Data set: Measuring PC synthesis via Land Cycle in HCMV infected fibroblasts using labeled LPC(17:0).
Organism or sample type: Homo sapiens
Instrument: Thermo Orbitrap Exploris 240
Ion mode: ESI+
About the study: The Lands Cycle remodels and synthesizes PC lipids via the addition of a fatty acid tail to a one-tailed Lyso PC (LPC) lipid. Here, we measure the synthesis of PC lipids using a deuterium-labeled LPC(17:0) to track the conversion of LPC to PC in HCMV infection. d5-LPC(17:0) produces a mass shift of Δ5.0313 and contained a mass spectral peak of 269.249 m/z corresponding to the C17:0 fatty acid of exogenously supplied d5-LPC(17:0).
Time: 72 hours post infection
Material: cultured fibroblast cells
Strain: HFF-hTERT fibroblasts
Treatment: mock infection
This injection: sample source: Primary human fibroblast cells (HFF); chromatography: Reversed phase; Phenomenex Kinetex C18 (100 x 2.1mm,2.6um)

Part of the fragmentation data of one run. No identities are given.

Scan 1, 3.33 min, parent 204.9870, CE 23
204.9871;100
88.9783;17
172.0781;13

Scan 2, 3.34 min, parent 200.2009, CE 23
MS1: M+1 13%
200.2009;100
152.1738;1

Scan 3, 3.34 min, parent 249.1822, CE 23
249.1833;100
203.0849;33
110.9920;8

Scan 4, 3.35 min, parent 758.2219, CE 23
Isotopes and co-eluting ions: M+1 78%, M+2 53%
299.0616;100
503.1078;62
429.0887;61
355.0698;39
359.0285;38
415.0362;37
281.0511;32
239.0948;18
221.0850;13
225.0430;11

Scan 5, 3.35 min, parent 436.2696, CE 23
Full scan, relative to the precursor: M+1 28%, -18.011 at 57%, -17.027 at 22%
104.2045;100
292.3064;97
237.5141;92
100.7254;84
126.0060;83
90.2882;81
139.8252;79
256.3617;78
65.1717;77
317.5791;76

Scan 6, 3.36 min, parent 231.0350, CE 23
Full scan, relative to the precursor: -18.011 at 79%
231.0358;100
217.0194;95
81.0873;54

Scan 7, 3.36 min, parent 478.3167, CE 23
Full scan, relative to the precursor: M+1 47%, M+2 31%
96.2873;100
74.6471;93
140.5301;88
72.3959;84
54.1139;82
51.0989;79

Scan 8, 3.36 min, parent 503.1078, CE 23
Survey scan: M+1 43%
299.0609;100
167.0556;46
415.0365;39
149.0448;36
281.0524;34
80.9479;27
304.0229;26
68.0915;24
272.1915;23

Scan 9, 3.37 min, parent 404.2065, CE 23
277.9854;100
191.0222;57
56.9381;56
133.9366;54
252.9318;52

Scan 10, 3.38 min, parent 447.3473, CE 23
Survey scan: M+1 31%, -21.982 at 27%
374.9557;100
102.1268;86
149.8373;85
157.9102;83
77.9402;81
228.7553;80

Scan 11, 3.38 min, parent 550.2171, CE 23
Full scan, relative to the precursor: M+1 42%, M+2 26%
103.2465;100
80.2604;94
141.0647;93
60.8904;87

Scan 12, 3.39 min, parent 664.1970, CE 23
236.1651;100
657.5175;96
606.2425;86
625.8745;79
85.9526;74

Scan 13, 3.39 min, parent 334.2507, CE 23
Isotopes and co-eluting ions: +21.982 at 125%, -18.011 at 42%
260.8284;100
258.9017;97
261.2354;95
51.9316;88

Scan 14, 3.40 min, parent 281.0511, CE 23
281.0513;100
264.2394;33
263.2362;32
123.8439;32
227.1047;27
270.0374;25

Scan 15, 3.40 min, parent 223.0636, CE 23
223.0637;100
54.9896;12
196.1685;11
105.8515;11

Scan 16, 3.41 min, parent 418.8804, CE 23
377.4557;100
363.1702;83
207.9198;81
302.9030;81
236.1455;78
213.1028;75
78.0452;71

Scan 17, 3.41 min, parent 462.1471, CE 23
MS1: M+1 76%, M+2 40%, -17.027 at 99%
266.7585;100
278.9636;91
152.0101;90
332.7825;79

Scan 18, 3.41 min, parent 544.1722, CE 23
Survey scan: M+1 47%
517.7265;100
93.0170;100
226.1220;95
487.9453;94
183.9174;93
69.8781;91
210.7960;88

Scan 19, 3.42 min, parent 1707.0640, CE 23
180.8952;100
200.7225;99
948.1981;96
930.3935;93
215.2041;86
518.4496;86
943.7284;86
194.7605;82
183.8967;80
214.6839;78

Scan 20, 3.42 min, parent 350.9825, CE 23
90.9767;100
282.9052;63
332.9580;52
171.2044;41
221.1225;36
210.1470;35
139.0340;35
190.0523;34
63.9740;34
51.0180;33

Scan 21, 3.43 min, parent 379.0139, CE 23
346.9729;100
327.0371;34
132.0263;33
93.1236;27

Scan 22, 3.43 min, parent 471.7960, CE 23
277.7640;100
270.3179;99
312.2908;94
210.0417;92
271.3097;89
233.1336;84
301.3083;81
170.1956;79

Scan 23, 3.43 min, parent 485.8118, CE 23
455.2982;100
338.8781;92
386.8882;89
186.0536;88
75.0217;79

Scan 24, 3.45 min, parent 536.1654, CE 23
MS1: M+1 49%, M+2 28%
299.0614;100
503.1074;46
415.0379;41
281.0507;38
315.0060;29
193.8004;29
188.1015;27
69.9855;27

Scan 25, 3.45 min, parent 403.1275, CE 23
276.9865;100
294.9977;16
216.1556;15
302.0543;13
315.3224;12
80.9008;11
135.0676;11

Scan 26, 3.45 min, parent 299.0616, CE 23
299.0618;100
77.0861;65
199.0745;62
281.7234;61
278.0456;59
130.9599;58
202.0044;56
93.9551;56

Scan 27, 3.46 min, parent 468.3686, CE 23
184.0735;100
450.2985;27
280.2638;24
468.3697;20
104.1071;18
263.2375;16
160.1466;15
92.9491;15
80.9117;13
174.2271;12

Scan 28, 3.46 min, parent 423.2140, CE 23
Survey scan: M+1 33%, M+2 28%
423.2139;100
362.0933;9
399.2596;8
308.0315;8

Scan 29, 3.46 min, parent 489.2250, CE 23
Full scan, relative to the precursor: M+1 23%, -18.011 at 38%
489.2241;100
418.9953;10
185.9651;8
97.9318;8
252.7866;8
209.0983;7
183.9624;7
403.0224;7
308.7635;7
134.9690;7

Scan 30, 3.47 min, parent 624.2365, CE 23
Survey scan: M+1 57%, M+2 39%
221.0844;100
80.9481;96
295.1048;95
171.8277;85
301.3012;73
209.2339;71
148.8173;70
70.9300;68
99.9117;68
96.0818;65

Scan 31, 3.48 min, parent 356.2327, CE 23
320.2559;100
286.0102;47
73.0468;33
202.0888;30
91.0575;19
285.0088;18
356.2331;17
102.9305;16
239.1839;16
116.1533;15

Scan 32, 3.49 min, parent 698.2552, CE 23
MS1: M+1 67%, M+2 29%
295.1036;100
239.0951;66
299.0625;43
369.1203;40
459.0976;37
393.9995;37
276.9796;33
164.8005;31

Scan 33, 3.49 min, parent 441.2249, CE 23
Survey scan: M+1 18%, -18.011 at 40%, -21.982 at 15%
441.2245;100
114.0153;5
111.8609;5
417.0719;5
125.0225;5
56.8901;5
68.0030;5
228.9362;5

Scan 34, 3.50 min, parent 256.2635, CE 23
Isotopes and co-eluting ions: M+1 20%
256.2635;100
202.0653;1

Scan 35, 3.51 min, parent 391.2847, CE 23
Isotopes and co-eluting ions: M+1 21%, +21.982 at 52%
58.9993;100
209.1275;96
58.8988;94
237.1026;94
72.8895;81

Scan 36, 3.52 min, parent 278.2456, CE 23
278.2443;100
233.1130;36
69.9695;34
174.1595;33
57.0840;32
62.0591;29

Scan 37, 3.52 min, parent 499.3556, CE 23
184.0731;100
499.3514;19
57.9030;14
102.1039;14
304.8052;14
407.6583;13
106.1181;13
385.3160;12
136.0522;12

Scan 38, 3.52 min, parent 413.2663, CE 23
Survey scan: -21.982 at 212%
413.2660;100
106.1059;26
177.0139;22
127.9754;21

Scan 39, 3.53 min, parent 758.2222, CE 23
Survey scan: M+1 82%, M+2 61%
299.0618;100
429.0890;68
503.1082;51
359.0291;44
355.0695;40
415.0371;31
281.0511;31
239.0960;16
167.0557;12
221.0850;10

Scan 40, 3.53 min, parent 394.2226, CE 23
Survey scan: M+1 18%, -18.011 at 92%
263.7085;100
111.9735;96
124.1627;91
104.0521;84

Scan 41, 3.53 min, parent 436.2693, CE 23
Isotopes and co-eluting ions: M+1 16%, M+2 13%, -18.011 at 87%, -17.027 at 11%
304.9941;100
342.8196;98
215.8635;97
205.0414;93
133.0715;88
229.0697;85

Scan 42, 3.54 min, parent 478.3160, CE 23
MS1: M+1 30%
284.1023;100
203.0700;96
463.1917;93
71.8881;90
198.8415;87
80.0974;79

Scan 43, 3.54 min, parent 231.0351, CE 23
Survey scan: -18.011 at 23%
217.0199;100
231.0354;98
70.9307;29
51.9273;28

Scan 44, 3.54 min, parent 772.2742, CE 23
80.9478;100
84.4842;65
262.2272;63
305.7179;57

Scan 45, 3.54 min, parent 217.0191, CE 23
217.0197;100
203.0039;53
202.0655;27
78.8770;18
142.9826;17
61.0550;17

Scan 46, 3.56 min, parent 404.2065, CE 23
252.6936;100
277.9839;98
95.8048;88
132.2960;88
212.4761;88
82.1198;88
137.3243;87
108.5735;86
336.6200;85
281.9473;84

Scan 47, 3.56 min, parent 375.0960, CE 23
291.0024;100
328.9925;86
160.9547;75
119.9567;71
59.9053;69

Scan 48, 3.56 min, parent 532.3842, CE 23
515.3584;100
128.0324;77
454.4207;75
248.8117;73
103.9005;71
133.0862;70
439.2437;69
431.9183;65

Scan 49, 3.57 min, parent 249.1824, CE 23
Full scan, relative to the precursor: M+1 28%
249.1836;100
89.9995;11
237.7537;11
195.8839;10

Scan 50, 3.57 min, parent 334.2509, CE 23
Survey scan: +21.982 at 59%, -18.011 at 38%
307.3542;100
309.9793;94
83.9286;90
139.9945;86
275.7088;80
179.0657;78

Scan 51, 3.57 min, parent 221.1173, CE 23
221.1172;100
90.9767;33
61.9777;7
65.9660;6

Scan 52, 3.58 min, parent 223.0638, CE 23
223.0639;100
52.0632;12
178.1868;10
121.1303;10

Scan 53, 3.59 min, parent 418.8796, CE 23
139.8703;100
281.3195;93
200.1477;88
84.8942;86
258.9513;83

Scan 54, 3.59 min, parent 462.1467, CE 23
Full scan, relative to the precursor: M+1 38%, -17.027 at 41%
284.6956;100
319.9084;89
265.2814;86
65.0878;81
126.9538;79
326.1650;77

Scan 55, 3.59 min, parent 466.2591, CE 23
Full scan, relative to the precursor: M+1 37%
206.9162;100
166.9846;94
292.1375;87
300.3121;86

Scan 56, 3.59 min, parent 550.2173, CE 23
75.0513;100
236.8488;95
152.9679;90
109.0038;87
124.9305;85
258.0628;84
194.1503;81

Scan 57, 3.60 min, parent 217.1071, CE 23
217.1062;100
203.0039;64
155.0703;41
199.0095;27
178.0693;25
83.8852;21

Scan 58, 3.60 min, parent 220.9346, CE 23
90.9765;100

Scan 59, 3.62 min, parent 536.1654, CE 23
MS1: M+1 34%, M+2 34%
299.0616;100
415.0373;38
153.1994;22
480.4616;21
379.9218;21
82.9690;21
206.2414;20
281.0515;19
148.8077;17

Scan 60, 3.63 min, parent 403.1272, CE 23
276.9864;100
294.9962;29
205.0240;22
160.0359;21
103.9170;18
91.0372;17
